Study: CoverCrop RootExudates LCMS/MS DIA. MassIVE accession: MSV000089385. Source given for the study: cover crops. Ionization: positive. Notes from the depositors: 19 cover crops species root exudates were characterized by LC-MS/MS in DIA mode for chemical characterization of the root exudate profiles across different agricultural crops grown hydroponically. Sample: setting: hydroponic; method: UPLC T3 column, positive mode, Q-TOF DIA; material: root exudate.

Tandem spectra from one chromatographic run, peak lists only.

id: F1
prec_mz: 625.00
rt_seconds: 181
mzs: [86.0968, 116.0706, 136.0706, 120.0812, 279.0935, 213.1236, 201.0468, 156.1379, 174.1491, 315.1349, 343.1646, 309.1804, 112.1121, 319.1362, 393.2465, 411.2135, 201.1239, 70.0659, 84.9600, 477.1876, 150.0906, 91.0548, 200.1371, 130.0500, 249.1590, 305.1572, 184.0732, 215.1396, 173.1286, 121.0289, 133.0614, 147.0448, 199.1812, 138.0551, 372.1628, 323.1943]
intensities: [100, 84, 79, 63, 52, 51, 46, 43, 42, 42, 35, 34, 33, 32, 31, 31, 30, 30, 29, 29, 28, 28, 27, 25, 25, 25, 24, 23, 23, 22, 22, 21, 20, 19, 19, 19]

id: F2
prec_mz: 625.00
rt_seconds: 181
mzs: [86.0967, 116.0706, 213.1236, 120.0806, 279.0940, 343.1657, 201.0476, 319.1368, 393.2474, 411.2126, 309.1803, 84.9603, 112.1125, 136.0746, 305.1568, 249.1594, 130.0508, 315.1337, 150.0905, 70.0654, 201.1230, 156.1385, 323.1985, 91.0551, 133.0625, 174.1481, 200.1357, 147.0452, 372.1634, 437.1927, 77.0391, 138.0543, 173.1288, 136.0607, 199.1809, 477.1871]
intensities: [100, 78, 53, 53, 46, 40, 37, 37, 37, 35, 35, 34, 34, 33, 33, 32, 32, 30, 29, 28, 28, 27, 25, 24, 23, 22, 22, 22, 21, 21, 20, 20, 20, 20, 20, 20]

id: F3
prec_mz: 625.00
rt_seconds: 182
mzs: [86.0967, 70.0652, 116.0705, 72.0808, 84.9597, 77.0387, 120.0811, 213.1239, 55.0546, 84.0446, 112.1127, 279.0950, 305.1577, 343.1666, 319.1385, 309.1818, 201.0471, 136.0639, 130.0513, 69.0699, 411.2150, 84.0819, 91.0548, 393.2480, 249.1606, 150.0913, 138.0550, 323.1978, 83.0856, 100.1126, 74.0610, 201.1245, 199.1813, 58.0654, 121.0281, 372.1649]
intensities: [100, 43, 35, 33, 32, 29, 21, 21, 18, 18, 18, 17, 16, 16, 15, 15, 14, 14, 14, 13, 13, 13, 12, 12, 10, 10, 10, 9, 9, 8, 8, 8, 8, 8, 8, 8]

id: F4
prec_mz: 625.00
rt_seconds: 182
mzs: [86.0966, 116.0702, 305.1572, 213.1235, 343.1647, 120.0806, 393.2459, 411.2133, 279.0937, 319.1362, 136.0636, 130.0517, 201.0465, 112.1124, 77.0389, 84.9604, 309.1800, 150.0910, 249.1592, 70.0652, 201.1227, 323.1960, 84.0448, 138.0548, 147.0445, 372.1638, 72.0813, 121.0286, 215.1400, 91.0544, 133.0611, 115.0541, 391.1883, 261.1302, 212.1280, 199.1799]
intensities: [100, 87, 60, 57, 56, 52, 52, 51, 47, 45, 44, 44, 43, 40, 39, 38, 38, 38, 34, 34, 33, 32, 30, 28, 25, 25, 24, 24, 24, 23, 21, 20, 20, 20, 20, 20]

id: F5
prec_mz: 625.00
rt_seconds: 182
mzs: [86.0968, 116.0707, 305.1576, 213.1236, 120.0809, 343.1649, 130.0505, 77.0391, 411.2131, 319.1366, 393.2467, 249.1597, 279.0941, 136.0629, 201.0462, 112.1122, 84.9597, 84.0443, 201.1236, 150.0907, 212.1281, 309.1807, 323.1965, 372.1646, 70.0650, 138.0553, 215.1398, 95.0501, 72.0807, 391.1857, 147.0437, 100.1127, 133.0621, 229.1548, 129.1021, 121.0281]
intensities: [100, 83, 76, 62, 58, 57, 55, 53, 52, 49, 48, 47, 46, 45, 38, 37, 34, 34, 33, 33, 32, 32, 32, 29, 28, 26, 26, 25, 23, 23, 23, 22, 21, 21, 21, 20]

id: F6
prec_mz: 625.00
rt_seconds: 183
mzs: [86.0968, 305.1580, 116.0707, 130.0508, 411.2129, 77.0389, 343.1658, 249.1599, 120.0806, 213.1237, 393.2466, 319.1368, 279.0931, 84.0445, 201.0468, 112.1130, 323.1960, 212.1285, 84.9602, 95.0496, 136.0611, 201.1233, 100.1126, 70.0658, 150.0916, 309.1798, 138.0553, 147.0449, 136.0716, 72.0815, 215.1386, 121.0286, 229.1551, 91.0540, 133.0629, 391.1860]
intensities: [100, 93, 72, 72, 68, 62, 60, 57, 56, 53, 50, 49, 48, 38, 36, 35, 35, 33, 32, 30, 28, 28, 27, 27, 25, 24, 24, 23, 22, 22, 22, 21, 20, 20, 19, 19]

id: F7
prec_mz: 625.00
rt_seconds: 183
mzs: [305.1578, 86.0968, 411.2123, 130.0507, 249.1601, 77.0390, 116.0706, 343.1649, 319.1371, 213.1240, 120.0809, 84.0450, 393.2465, 212.1291, 279.0939, 95.0500, 100.1121, 112.1124, 136.0630, 201.0474, 84.9600, 70.0659, 323.1959, 229.1538, 149.0705, 121.0285, 201.1238, 150.0906, 72.0808, 391.1846, 147.0449, 215.1389, 199.1816, 412.2157, 373.1737, 91.0549]
intensities: [100, 100, 80, 76, 70, 67, 56, 52, 50, 47, 46, 44, 42, 35, 35, 32, 30, 30, 28, 27, 27, 27, 26, 24, 24, 20, 20, 20, 19, 19, 19, 19, 18, 17, 17, 17]

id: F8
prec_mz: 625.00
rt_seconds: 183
mzs: [305.1577, 86.0968, 411.2132, 249.1605, 130.0510, 77.0388, 343.1662, 116.0704, 84.0449, 213.1241, 319.1372, 120.0812, 212.1286, 279.0939, 393.2458, 95.0498, 100.1127, 201.0468, 149.0708, 136.0628, 112.1126, 84.9601, 70.0655, 323.1961, 150.0913, 229.1545, 201.1235, 72.0814, 412.2157, 147.0449, 121.0294, 231.1488, 306.1579, 215.1394, 391.1868, 199.1819]
intensities: [100, 99, 85, 75, 74, 71, 52, 51, 47, 43, 43, 40, 39, 34, 34, 33, 32, 29, 27, 24, 24, 23, 23, 23, 23, 21, 20, 20, 19, 18, 18, 16, 16, 15, 15, 14]

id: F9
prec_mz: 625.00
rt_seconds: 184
mzs: [305.1570, 86.0966, 411.2130, 77.0390, 130.0506, 249.1592, 343.1649, 116.0706, 84.0446, 213.1238, 212.1278, 120.0807, 319.1367, 393.2462, 95.0493, 100.1126, 279.0934, 201.0464, 136.0630, 149.0708, 229.1546, 112.1115, 84.9598, 323.1944, 201.1230, 150.0911, 70.0654, 412.2145, 306.1594, 121.0289, 391.1858, 72.0812, 344.1684, 147.0443, 307.1621, 231.1485]
intensities: [100, 82, 71, 69, 62, 60, 52, 42, 35, 32, 32, 32, 29, 28, 27, 27, 27, 21, 21, 19, 18, 18, 18, 17, 16, 16, 16, 16, 16, 15, 15, 15, 15, 14, 13, 13]

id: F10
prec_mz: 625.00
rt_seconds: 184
mzs: [305.1577, 77.0389, 86.0968, 130.0508, 411.2128, 343.1648, 249.1596, 116.0706, 84.0446, 212.1287, 213.1237, 95.0498, 120.0805, 279.0948, 100.1123, 393.2473, 319.1368, 201.0469, 150.0910, 112.1129, 136.0627, 229.1541, 84.9599, 70.0656, 391.1863, 149.0703, 201.1234, 72.0812, 306.1595, 200.1349, 215.1392, 344.1691, 412.2139, 121.0290, 147.0443, 244.0983]
intensities: [100, 65, 64, 58, 52, 49, 45, 38, 33, 30, 28, 27, 25, 25, 25, 24, 20, 18, 17, 17, 17, 16, 15, 15, 15, 14, 14, 14, 13, 13, 13, 13, 13, 12, 11, 11]

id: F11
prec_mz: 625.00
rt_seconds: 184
mzs: [305.1575, 77.0389, 130.0502, 86.0967, 343.1658, 116.0708, 411.2128, 84.0446, 249.1602, 213.1242, 212.1282, 95.0493, 120.0806, 100.1125, 393.2458, 279.0937, 201.0472, 136.0621, 112.1129, 306.1587, 319.1367, 229.1531, 84.9598, 70.0655, 323.1957, 391.1870, 201.1226, 150.0909, 72.0809, 200.1349, 147.0451, 149.0703, 121.0287, 215.1389, 307.1645, 244.0963]
intensities: [100, 56, 48, 44, 38, 33, 32, 30, 29, 27, 26, 24, 24, 23, 20, 18, 17, 16, 16, 15, 15, 14, 14, 13, 13, 12, 12, 12, 11, 11, 11, 10, 9, 9, 9, 9]

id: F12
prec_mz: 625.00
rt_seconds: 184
mzs: [305.1575, 130.0504, 77.0389, 116.0708, 86.0965, 343.1660, 84.0446, 212.1290, 213.1241, 120.0807, 95.0499, 100.1124, 393.2462, 411.2122, 279.0937, 306.1603, 201.1226, 249.1599, 229.1546, 319.1355, 112.1128, 84.9601, 201.0470, 70.0658, 323.1969, 136.0608, 391.1846, 147.0448, 72.0810, 150.0917, 215.1395, 174.0912, 200.1359, 307.1648, 91.0550, 133.0620]
intensities: [100, 48, 46, 30, 29, 28, 26, 25, 22, 20, 20, 20, 18, 17, 16, 15, 14, 14, 14, 13, 13, 13, 12, 10, 10, 10, 10, 10, 10, 9, 9, 9, 9, 8, 8, 7]

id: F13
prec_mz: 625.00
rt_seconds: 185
mzs: [305.1575, 130.0510, 77.0389, 84.0445, 116.0710, 212.1283, 86.0967, 100.1124, 213.1242, 95.0496, 120.0805, 343.1650, 393.2466, 279.0945, 229.1538, 201.0471, 136.0629, 306.1599, 319.1373, 201.1227, 112.1124, 84.9595, 70.0654, 174.0915, 215.1379, 72.0811, 323.1955, 411.2141, 147.0442, 249.1592, 121.0288, 83.0856, 307.1650, 200.1326, 102.0553, 391.1879]
intensities: [100, 55, 43, 32, 28, 27, 26, 22, 22, 18, 18, 17, 17, 16, 14, 14, 14, 13, 13, 12, 12, 11, 11, 11, 10, 10, 10, 9, 9, 8, 8, 7, 7, 7, 7, 7]

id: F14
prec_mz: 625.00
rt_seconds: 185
mzs: [305.1573, 130.0502, 77.0389, 84.0449, 212.1287, 100.1125, 116.0706, 86.0966, 213.1247, 393.2463, 120.0807, 95.0495, 229.1533, 306.1604, 279.0941, 319.1366, 136.0628, 343.1656, 201.1239, 174.0914, 70.0658, 84.9600, 201.0472, 72.0811, 183.1497, 112.1120, 147.0452, 323.1962, 215.1389, 83.0859, 85.0294, 91.0549, 102.0550, 152.0567, 131.0529, 166.0867]
intensities: [100, 62, 41, 38, 35, 26, 26, 21, 20, 18, 18, 17, 16, 14, 14, 13, 13, 12, 12, 11, 11, 11, 11, 10, 10, 10, 9, 9, 8, 8, 7, 7, 7, 6, 6, 6]

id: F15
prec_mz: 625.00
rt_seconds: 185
mzs: [305.1574, 130.0506, 84.0448, 77.0391, 212.1286, 100.1125, 116.0710, 120.0810, 213.1238, 86.0968, 393.2470, 95.0498, 229.1548, 306.1606, 136.0637, 319.1364, 279.0942, 72.0810, 201.1235, 323.1954, 70.0657, 201.0481, 215.1390, 112.1121, 183.1498, 84.9596, 174.0898, 83.0857, 147.0444, 343.1660, 166.0864, 85.0295, 152.0681, 91.0546, 102.0547, 200.1308]
intensities: [100, 69, 41, 38, 34, 28, 27, 23, 19, 19, 18, 16, 16, 14, 14, 13, 13, 12, 12, 11, 11, 10, 10, 9, 9, 9, 9, 8, 8, 7, 7, 7, 7, 7, 7, 6]

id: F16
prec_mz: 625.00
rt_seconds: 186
mzs: [77.0389, 305.1582, 84.0446, 72.0810, 130.0504, 86.0967, 100.1123, 70.0654, 212.1287, 116.0709, 95.0497, 55.0547, 120.0809, 84.9600, 83.0859, 213.1253, 229.1553, 393.2477, 51.0231, 85.0294, 306.1617, 319.1377, 112.1125, 279.0952, 201.1241, 323.1972, 102.0548, 91.0547, 136.0630, 201.0473, 215.1408, 183.1496, 56.0498, 78.0427, 166.0854, 67.0547]
intensities: [100, 69, 67, 55, 50, 35, 31, 30, 25, 23, 22, 19, 19, 17, 17, 12, 10, 10, 10, 10, 9, 9, 9, 8, 8, 8, 8, 7, 7, 7, 6, 6, 5, 5, 5, 5]

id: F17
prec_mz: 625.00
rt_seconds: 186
mzs: [305.1571, 130.0503, 77.0389, 84.0445, 120.0807, 212.1283, 116.0703, 100.1124, 95.0496, 72.0810, 213.1244, 86.0965, 393.2465, 319.1369, 279.0927, 306.1605, 323.1957, 201.0471, 229.1544, 201.1226, 136.0616, 112.1122, 215.1393, 70.0650, 84.9604, 166.0857, 265.1534, 248.1499, 200.1286, 91.0542, 307.1635, 173.1283, 147.0453, 183.1490, 133.0623, 197.1285]
intensities: [100, 42, 40, 26, 26, 24, 23, 18, 18, 18, 18, 17, 17, 14, 13, 13, 13, 12, 11, 11, 9, 9, 9, 9, 9, 8, 8, 7, 7, 6, 6, 6, 6, 6, 6, 6]

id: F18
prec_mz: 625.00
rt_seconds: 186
mzs: [305.1573, 77.0387, 130.0509, 120.0810, 116.0706, 95.0500, 393.2458, 86.0966, 213.1241, 212.1281, 84.0447, 323.1960, 72.0807, 306.1596, 319.1372, 136.0629, 279.0931, 100.1125, 112.1122, 201.1228, 201.0469, 70.0652, 84.9600, 229.1548, 152.0619, 166.0871, 265.1549, 248.1495, 215.1391, 133.0608, 143.1183, 147.0456, 230.1402, 371.2180, 173.1284, 370.2207]
intensities: [100, 45, 27, 23, 21, 21, 18, 17, 16, 16, 15, 15, 14, 13, 12, 11, 11, 11, 10, 10, 9, 8, 8, 8, 7, 7, 7, 7, 7, 6, 6, 6, 6, 5, 5, 5]

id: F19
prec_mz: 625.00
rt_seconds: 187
mzs: [305.1572, 77.0389, 95.0498, 393.2472, 116.0712, 323.1963, 120.0811, 130.0505, 213.1242, 306.1609, 86.0964, 319.1367, 212.1288, 136.0641, 72.0810, 112.1124, 201.1236, 279.0928, 84.9602, 84.0447, 201.0470, 70.0654, 184.0735, 371.2201, 100.1131, 370.2214, 307.1659, 229.1546, 333.1169, 143.1179, 166.0874, 261.1292, 164.1066, 248.1489, 129.1027, 91.0542]
intensities: [100, 51, 23, 21, 18, 16, 16, 16, 16, 14, 13, 13, 12, 11, 9, 9, 9, 9, 8, 8, 8, 7, 7, 7, 6, 6, 6, 6, 5, 5, 5, 5, 5, 5, 5, 5]

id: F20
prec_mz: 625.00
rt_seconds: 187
mzs: [305.1575, 77.0389, 95.0495, 393.2467, 116.0705, 319.1368, 323.1962, 306.1606, 86.0969, 213.1242, 120.0811, 212.1283, 130.0514, 136.0630, 112.1122, 279.0930, 201.0469, 84.9602, 70.0651, 201.1232, 184.0741, 307.1646, 72.0810, 333.1150, 121.0292, 230.1388, 371.2201, 261.1301, 394.2494, 164.1079, 208.0617, 84.0451, 123.0448, 370.2224, 173.0919, 143.1178]
intensities: [100, 53, 22, 19, 15, 14, 14, 13, 13, 13, 12, 10, 9, 8, 8, 7, 7, 7, 7, 6, 6, 6, 6, 5, 5, 5, 5, 5, 5, 5, 4, 4, 4, 4, 4, 4]

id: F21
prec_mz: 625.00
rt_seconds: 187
mzs: [305.1571, 77.0389, 95.0495, 393.2464, 319.1366, 323.1958, 306.1609, 116.0707, 213.1236, 86.0968, 120.0809, 279.0937, 212.1287, 112.1124, 136.0618, 201.0472, 84.9602, 261.1304, 70.0656, 184.0734, 307.1654, 201.1238, 130.0501, 371.2188, 230.1378, 321.1272, 133.0616, 72.0814, 121.0289, 114.0919, 152.0578, 394.2487, 164.1069, 208.0625, 138.0639, 123.0451]
intensities: [100, 51, 23, 22, 20, 14, 14, 13, 13, 11, 10, 9, 9, 7, 7, 7, 7, 7, 6, 6, 6, 6, 5, 5, 5, 4, 4, 4, 4, 4, 4, 4, 4, 4, 4, 4]

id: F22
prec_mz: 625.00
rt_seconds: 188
mzs: [305.1575, 77.0388, 319.1371, 393.2471, 95.0499, 306.1606, 213.1239, 323.1964, 116.0708, 86.0968, 120.0811, 261.1306, 136.0632, 279.0947, 212.1286, 112.1121, 184.0741, 201.0464, 130.0501, 201.1235, 84.9602, 70.0655, 208.0627, 307.1651, 394.2491, 320.1400, 121.0289, 321.1270, 230.1387, 133.0614, 355.1859]
intensities: [100, 46, 30, 24, 21, 13, 12, 12, 11, 10, 10, 9, 8, 8, 7, 7, 7, 6, 6, 6, 6, 6, 5, 5, 5, 5, 4, 4, 4, 4, 4]

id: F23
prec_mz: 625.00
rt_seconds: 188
mzs: [305.1574, 77.0388, 393.2473, 319.1365, 95.0495, 306.1610, 213.1248, 323.1965, 116.0703, 86.0967, 120.0810, 212.1279, 112.1122, 261.1300, 184.0739, 279.0937, 394.2487, 201.0467, 136.0620, 84.9599, 307.1635, 130.0503, 70.0652, 201.1227]
intensities: [100, 30, 26, 23, 14, 14, 10, 9, 8, 8, 8, 7, 7, 7, 6, 6, 6, 5, 5, 5, 5, 5, 5, 4]

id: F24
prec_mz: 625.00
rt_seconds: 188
mzs: [305.1571, 393.2468, 77.0390, 306.1610, 319.1364, 213.1243, 95.0502, 86.0970, 184.0734, 116.0704, 120.0807, 112.1123, 394.2493, 323.1967, 212.1285, 279.0932, 321.1284, 84.9599]
intensities: [100, 24, 15, 13, 12, 7, 7, 7, 7, 6, 6, 6, 6, 6, 5, 5, 4, 4]

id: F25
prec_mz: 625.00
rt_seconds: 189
mzs: [305.1577, 393.2473, 306.1615, 77.0388, 184.0744, 86.0968, 112.1125, 213.1236, 116.0710, 319.1369, 120.0810, 394.2496]
intensities: [100, 22, 13, 7, 5, 5, 5, 5, 4, 4, 4, 4]

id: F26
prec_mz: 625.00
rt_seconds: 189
mzs: [305.1573, 393.2471, 306.1610, 184.0737, 112.1124, 120.0810, 86.0970, 213.1241, 136.0663, 212.1288, 116.0710, 394.2491, 290.1600]
intensities: [100, 21, 13, 6, 6, 6, 5, 5, 5, 5, 5, 4, 4]

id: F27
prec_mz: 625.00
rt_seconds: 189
mzs: [305.1569, 393.2464, 306.1605, 112.1122, 86.0968, 120.0807, 290.1599, 213.1238, 116.0702, 212.1278, 184.0742, 350.1810, 194.1174, 279.0940, 138.0654, 323.1961, 394.2481, 230.1382, 201.0467, 201.1232, 84.9601, 136.0615, 307.1640]
intensities: [100, 25, 13, 10, 9, 8, 7, 7, 7, 7, 6, 6, 6, 6, 6, 5, 5, 5, 5, 5, 4, 4, 4]

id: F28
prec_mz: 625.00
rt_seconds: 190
mzs: [305.1575, 393.2466, 112.1120, 86.0967, 120.0809, 116.0704, 213.1233, 306.1609, 136.0634, 201.0476, 394.2480, 212.1282, 290.1596, 323.1964, 279.0934, 201.1238, 350.1813, 230.1388, 194.1167, 138.0652, 70.0656, 84.9598, 208.0627, 100.0401, 184.0730, 182.1177, 343.1648, 130.0502, 91.0546, 77.0390, 307.1638, 100.1125, 133.0616, 129.1026, 150.0774, 195.0868]
intensities: [100, 53, 22, 17, 15, 14, 14, 13, 12, 11, 11, 11, 11, 11, 10, 10, 9, 8, 8, 8, 8, 8, 8, 7, 7, 7, 6, 6, 6, 6, 6, 5, 5, 5, 5, 5]

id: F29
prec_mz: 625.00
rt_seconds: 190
mzs: [393.2469, 305.1575, 112.1122, 86.0966, 394.2490, 120.0810, 213.1232, 116.0705, 136.0641, 279.0934, 201.1235, 323.1952, 201.0467, 212.1289, 70.0655, 84.9598, 290.1604, 182.1181, 152.0601, 133.0614, 100.0398, 208.0621, 306.1588, 227.1756, 194.1181, 91.0546, 130.0503, 215.1393, 343.1654, 230.1395, 114.0915, 128.0685, 100.1129, 138.0659, 121.0290, 184.0737]
intensities: [100, 53, 32, 22, 21, 21, 18, 17, 17, 15, 15, 14, 13, 11, 11, 11, 9, 9, 8, 8, 8, 8, 8, 8, 7, 7, 7, 7, 7, 7, 7, 7, 7, 7, 6, 6]

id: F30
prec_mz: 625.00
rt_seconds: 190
mzs: [393.2469, 112.1124, 394.2499, 86.0969, 120.0808, 305.1573, 116.0704, 213.1240, 136.0633, 201.1239, 279.0945, 323.1961, 201.0468, 84.9601, 70.0656, 343.1655, 227.1759, 215.1388, 114.0912, 212.1276, 133.0618, 173.1284, 91.0541, 130.0509, 167.0611, 229.1176, 129.1030, 540.2431, 409.2191, 100.1127, 208.0632, 152.0555, 107.0503, 121.0294, 184.0746, 558.2533]
intensities: [100, 28, 21, 20, 18, 16, 14, 14, 13, 12, 12, 11, 11, 10, 9, 8, 8, 7, 7, 7, 6, 6, 6, 6, 6, 6, 5, 5, 5, 5, 5, 5, 5, 5, 5, 5]

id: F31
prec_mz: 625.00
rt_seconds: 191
mzs: [393.2468, 112.1122, 86.0967, 120.0808, 394.2492, 116.0703, 213.1235, 201.1236, 279.0934, 167.0606, 323.1961, 84.9599, 70.0654, 201.0466, 136.0612, 343.1649, 540.2418, 91.0547, 215.1383, 129.1027, 100.1124, 305.1572, 212.1282, 173.1283, 114.0912, 136.0707, 227.1756, 133.0612, 147.0456, 409.2155, 229.1176, 168.0681, 112.0406, 558.2549, 127.0413, 150.0889]
intensities: [100, 30, 23, 22, 20, 18, 16, 14, 14, 12, 12, 12, 11, 11, 10, 9, 8, 8, 8, 7, 7, 7, 7, 7, 7, 7, 6, 6, 6, 6, 6, 6, 6, 6, 6, 6]

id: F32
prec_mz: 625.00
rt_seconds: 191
mzs: [393.2469, 112.1118, 86.0966, 167.0607, 120.0810, 116.0707, 213.1238, 136.0634, 394.2482, 201.0465, 201.1228, 84.9598, 279.0940, 323.1967, 343.1663, 540.2430, 70.0652, 91.0545, 133.0620, 129.1025, 558.2553, 121.0289, 100.1127, 168.0670, 130.0502, 114.0923, 254.1429, 212.1288, 150.0884, 173.1288, 186.1219, 152.0562, 112.0404, 140.0489, 215.1387, 376.1942]
intensities: [100, 46, 38, 31, 30, 27, 27, 25, 20, 19, 19, 19, 19, 19, 17, 15, 15, 12, 12, 12, 11, 11, 11, 11, 10, 10, 10, 9, 9, 9, 9, 8, 8, 8, 8, 8]

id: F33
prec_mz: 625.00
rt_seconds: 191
mzs: [393.2468, 112.1125, 86.0968, 167.0609, 120.0808, 116.0703, 136.0634, 279.0938, 213.1232, 201.0472, 201.1238, 84.9603, 323.1974, 540.2429, 343.1660, 558.2550, 186.1213, 70.0653, 133.0618, 168.0675, 140.0495, 130.0512, 91.0544, 394.2495, 112.0400, 150.0914, 121.0291, 129.1018, 77.0389, 124.0403, 212.1291, 324.1964, 376.1949, 115.0546, 152.0567, 184.0744]
intensities: [100, 95, 82, 78, 62, 54, 48, 45, 42, 42, 38, 38, 38, 36, 34, 30, 26, 25, 24, 24, 22, 22, 22, 21, 20, 20, 19, 19, 18, 18, 17, 16, 16, 16, 16, 16]

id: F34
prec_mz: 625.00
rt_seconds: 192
mzs: [112.1121, 167.0610, 86.0963, 120.0809, 116.0704, 201.1242, 393.2452, 136.0640, 213.1234, 540.2441, 323.1964, 279.0929, 558.2538, 84.9600, 140.0501, 343.1646, 201.0469, 186.1224, 168.0671, 70.0651, 91.0545, 130.0507, 112.0397, 595.2228, 100.1119, 129.1029, 133.0617, 396.2955, 121.0281, 124.0405, 150.0912, 380.2128, 229.1196, 169.0753, 115.0543, 147.0444]
intensities: [100, 93, 75, 57, 45, 44, 44, 43, 43, 40, 38, 35, 34, 33, 31, 30, 30, 22, 22, 21, 21, 20, 19, 19, 19, 19, 19, 18, 18, 16, 16, 16, 15, 15, 14, 14]

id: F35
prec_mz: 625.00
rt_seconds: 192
mzs: [112.1124, 167.0609, 86.0965, 120.0808, 201.1231, 540.2440, 136.0643, 116.0707, 323.1959, 213.1233, 558.2535, 279.0940, 140.0499, 201.0466, 393.2456, 84.9597, 343.1657, 396.2960, 595.2200, 389.1450, 168.0667, 112.0410, 91.0546, 100.1120, 70.0656, 283.2388, 133.0616, 129.1021, 183.1122, 392.2116, 107.0504, 121.0278, 172.1339, 140.1438, 215.1385, 541.2485]
intensities: [100, 70, 54, 38, 37, 35, 34, 31, 30, 28, 27, 25, 22, 21, 20, 19, 18, 17, 17, 16, 16, 15, 15, 15, 14, 14, 13, 13, 12, 12, 11, 11, 11, 10, 10, 10]

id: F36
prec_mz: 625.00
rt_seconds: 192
mzs: [112.1125, 167.0611, 86.0967, 540.2425, 120.0811, 201.1234, 558.2540, 323.1964, 136.0630, 116.0705, 213.1237, 279.0939, 140.0501, 201.0474, 389.1424, 100.1128, 396.2964, 84.9600, 283.2372, 393.2464, 229.1177, 91.0544, 168.0654, 129.1029, 172.1337, 379.1003, 70.0655, 112.0397, 133.0622, 136.0748, 376.1967, 541.2469, 140.1439, 115.0548, 169.0758, 343.1642]
intensities: [100, 65, 56, 35, 30, 29, 27, 26, 24, 24, 23, 23, 21, 19, 17, 16, 15, 15, 14, 14, 13, 13, 12, 12, 12, 12, 12, 11, 11, 10, 10, 10, 10, 10, 10, 10]

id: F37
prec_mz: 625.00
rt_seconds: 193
mzs: [112.1124, 167.0612, 86.0966, 540.2443, 323.1967, 558.2543, 136.0651, 120.0809, 279.0949, 116.0705, 389.1436, 213.1238, 140.0506, 201.1231, 201.0469, 100.1126, 84.9598, 159.1130, 169.0764, 393.2465, 379.0997, 283.2383, 396.2955, 168.0659, 91.0546, 376.1968, 70.0656, 152.0566, 129.1031, 392.2161, 127.0402, 172.1330, 541.2460, 183.0921, 112.0400, 133.0611]
intensities: [100, 77, 75, 44, 37, 36, 36, 34, 31, 29, 29, 28, 28, 26, 23, 20, 19, 18, 17, 16, 16, 15, 15, 13, 13, 13, 12, 12, 12, 12, 12, 11, 11, 11, 11, 11]

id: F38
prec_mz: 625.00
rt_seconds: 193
mzs: [86.0968, 167.0610, 112.1123, 540.2429, 323.1962, 558.2544, 389.1460, 116.0707, 213.1232, 120.0809, 136.0637, 140.0499, 279.0945, 201.0476, 201.1227, 84.9597, 169.0763, 159.1133, 393.2459, 541.2485, 380.2148, 376.1966, 168.0658, 129.1033, 136.0755, 245.1863, 91.0541, 70.0653, 392.2145, 379.0998, 130.0511, 112.0402, 396.2961, 327.1466, 100.1120, 559.2559]
intensities: [100, 99, 83, 59, 54, 50, 39, 36, 36, 35, 32, 31, 29, 27, 24, 23, 23, 22, 22, 21, 21, 20, 18, 18, 18, 17, 17, 16, 16, 15, 15, 15, 15, 15, 15, 15]

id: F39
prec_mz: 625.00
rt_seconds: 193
mzs: [167.0606, 86.0968, 323.1968, 540.2435, 112.1123, 558.2546, 140.0503, 136.0637, 169.0765, 213.1231, 116.0704, 120.0813, 279.0935, 380.2148, 84.9601, 201.0473, 389.1437, 393.2467, 201.1241, 159.1130, 168.0653, 115.0545, 245.1861, 392.2122, 91.0549, 324.1978, 112.0408, 541.2462, 70.0654, 376.1962, 130.0519, 129.1024, 133.0618, 559.2584, 327.1495, 152.0571]
intensities: [100, 85, 56, 49, 41, 40, 31, 30, 28, 28, 28, 25, 25, 23, 21, 21, 19, 19, 18, 18, 17, 17, 16, 15, 15, 14, 14, 14, 14, 14, 13, 13, 13, 13, 12, 12]

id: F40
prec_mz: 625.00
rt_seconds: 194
mzs: [167.0607, 86.0969, 323.1965, 540.2432, 140.0500, 558.2540, 136.0664, 116.0707, 169.0757, 213.1226, 112.1124, 279.0941, 380.2144, 168.0652, 120.0803, 201.0468, 392.2145, 84.9598, 393.2441, 376.1974, 324.1976, 91.0549, 245.1863, 201.1234, 112.0396, 541.2467, 129.1026, 115.0542, 185.0728, 143.1183, 70.0649, 215.1395, 187.1072, 77.0396, 559.2568, 159.1133]
intensities: [100, 59, 43, 37, 32, 28, 28, 23, 22, 22, 21, 21, 18, 17, 16, 15, 15, 14, 14, 13, 11, 11, 11, 11, 11, 11, 10, 10, 10, 9, 9, 9, 8, 8, 8, 8]
